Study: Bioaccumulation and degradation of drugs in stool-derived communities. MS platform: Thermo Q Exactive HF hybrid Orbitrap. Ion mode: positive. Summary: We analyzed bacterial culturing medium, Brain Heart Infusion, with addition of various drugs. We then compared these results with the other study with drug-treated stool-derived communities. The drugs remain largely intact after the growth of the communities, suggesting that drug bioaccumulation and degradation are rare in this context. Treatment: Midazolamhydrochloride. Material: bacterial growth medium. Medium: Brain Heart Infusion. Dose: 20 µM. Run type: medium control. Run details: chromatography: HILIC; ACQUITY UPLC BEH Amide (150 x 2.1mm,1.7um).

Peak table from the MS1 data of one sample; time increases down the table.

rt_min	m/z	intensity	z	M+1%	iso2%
2.25	213.087	5.6e5	-	-	-
2.25	63.790	5.2e5	-	-	-
2.25	160.108	2.2e6	-	-	-
2.25	375.191	1.2e6	-	-	-
2.25	253.030	1.1e6	-	-	-
2.25	490.276	1.1e6	-	-	-
2.25	159.113	3.4e5	-	-	-
2.26	216.098	3.4e6	-	-	-
2.26	273.192	2.6e6	-	-	-
2.26	196.097	2.0e6	-	-	-
2.26	63.791	1.6e6	-	-	-
2.26	159.124	1.6e6	-	-	-
2.26	287.172	1.5e6	-	-	-
2.26	157.108	1.4e6	-	-	-
2.26	167.081	1.4e6	-	-	-
2.26	84.912	1.2e6	-	-	-
2.26	336.192	1.2e6	-	-	-
2.26	235.144	1.0e6	-	-	-
2.26	288.156	8.9e5	-	-	-
2.26	223.107	7.9e5	-	-	-
2.26	130.050	6.9e5	-	-	-
2.26	371.193	6.6e5	-	-	-
2.26	354.144	6.2e5	-	-	-
2.26	180.102	6.1e5	-	-	-
2.26	237.135	5.7e5	-	-	-
2.26	496.276	5.1e5	-	-	-
2.26	427.207	4.8e5	-	-	-
2.26	375.203	4.7e5	-	-	-
2.27	242.186	3.6e6	-	-	-
2.27	260.143	3.6e6	1	12	-
2.27	141.102	3.6e6	-	-	-
2.27	227.139	3.5e6	-	-	-
2.27	229.064	3.4e6	-	-	-
2.27	210.101	1.6e6	-	-	-
2.27	213.160	6.6e5	-	-	-
2.27	257.150	6.2e5	-	-	-
2.27	110.072	4.6e5	-	-	-
2.27	568.253	3.9e5	-	-	-
2.27	84.081	2.7e6	-	-	-
2.27	269.126	1.4e6	-	-	-
2.27	601.335	1.1e6	-	-	-
2.27	114.893	1.0e6	-	-	-
2.27	417.216	7.1e5	-	-	-
2.28	499.199	2.8e6	-	-	-
2.28	159.092	2.7e6	-	-	-
2.28	409.187	2.4e6	-	-	-
2.28	477.238	2.0e6	-	-	-
2.28	206.095	1.6e6	-	-	-
2.28	215.139	1.2e6	-	-	-
2.28	96.310	1.2e6	-	-	-
2.28	199.072	1.1e6	-	-	-
2.28	96.312	9.0e5	-	-	-
2.28	117.058	6.6e5	-	-	-
2.29	210.129	4.6e6	-	-	-
2.29	146.060	4.2e6	-	-	-
2.29	91.055	3.9e6	-	-	-
2.29	664.192	3.8e6	-	-	-
2.29	144.081	3.7e6	-	-	-
2.29	130.065	2.6e6	-	-	-
2.29	132.081	2.4e6	-	-	-
2.29	332.218	2.1e6	-	-	-
2.29	404.135	2.0e6	-	-	-
2.29	315.181	2.0e6	-	-	-
2.29	77.039	1.8e6	-	-	-
2.29	301.095	1.7e6	-	-	-
2.29	145.108	1.7e6	-	-	-
2.29	315.931	1.7e6	-	-	-
2.29	190.086	1.6e6	-	-	-
2.29	170.060	1.5e6	-	-	-
2.29	121.078	1.3e6	-	-	-
2.29	166.687	1.2e6	-	-	-
2.29	523.054	1.2e6	-	-	-
2.29	121.065	1.1e6	-	-	-
2.29	165.489	1.0e6	-	-	-
2.29	537.154	9.6e5	-	-	-
2.29	119.073	9.3e5	-	-	-
2.29	102.047	7.8e5	-	-	-
2.29	192.096	7.1e5	-	-	-
2.29	240.146	6.8e5	-	-	-
2.29	118.442	4.5e5	-	-	-
2.29	112.896	4.2e6	-	-	-
2.29	484.044	3.1e6	-	-	-
2.29	553.334	2.3e6	1	36	-
2.29	353.137	1.3e6	-	-	-
2.29	515.194	1.1e6	-	-	-
2.29	207.113	9.9e5	-	-	-
2.29	60.499	8.3e5	-	-	-
2.29	60.500	7.0e5	-	-	-
2.30	282.049	4.0e6	-	-	-
2.30	528.994	3.8e6	-	-	-
2.30	457.196	3.6e6	-	-	-
2.30	447.030	2.3e6	-	-	-
2.30	124.923	2.2e6	-	-	-
2.30	591.290	1.9e6	-	-	-
2.30	437.216	1.6e6	-	-	-
2.30	327.957	1.2e6	-	-	-
2.30	545.118	1.1e6	-	-	-
2.30	79.990	8.4e5	-	-	-
2.31	131.118	4.6e6	-	-	-
2.31	409.921	3.6e6	-	-	-
